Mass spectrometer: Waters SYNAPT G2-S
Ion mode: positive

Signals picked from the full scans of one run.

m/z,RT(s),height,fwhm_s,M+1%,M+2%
702.537,569,1.1e3,25,62,23
105.954,569,1.1e3,112,-,-
174.128,569,1.0e3,258,-,-
664.518,569,8.2e2,36,53,-
194.119,569,7.8e2,59,-,-
282.221,569,7.4e2,165,-,-
332.331,569,6.0e2,61,-,-
136.022,569,5.7e2,31,-,-
319.261,569,5.4e2,28,-,-
429.259,569,4.4e2,33,-,-
233.078,569,4.4e2,140,-,-
261.147,569,4.3e2,64,-,-
157.084,569,3.9e2,136,-,-
329.192,569,3.4e2,28,-,-
257.101,569,3.0e2,36,-,-
822.735,569,2.6e2,25,-,-
265.141,569,2.5e2,122,-,-
487.360,574,3.3e3,15,-,-
256.263,574,1.2e3,20,-,-
261.131,574,1.1e3,207,-,-
366.142,574,6.9e2,28,-,-
185.116,574,5.6e2,61,-,-
138.055,574,5.3e2,89,-,-
274.172,574,4.7e2,31,-,-
152.118,574,4.3e2,136,-,-
227.126,574,4.1e2,128,-,-
308.207,574,3.8e2,68,-,-
156.081,574,3.7e2,87,-,-
160.097,574,3.5e2,75,-,-
782.719,574,3.5e2,98,-,-
273.133,574,3.3e2,33,-,-
361.146,574,3.3e2,44,-,-
287.147,574,3.3e2,33,-,-
316.183,574,2.8e2,52,-,-
701.640,574,2.8e2,59,-,-
147.092,574,2.6e2,75,-,-
806.707,574,2.5e2,103,-,-
103.956,577,1.9e3,131,-,-
282.279,577,1.2e3,24,-,-
123.092,577,1.2e3,179,-,-
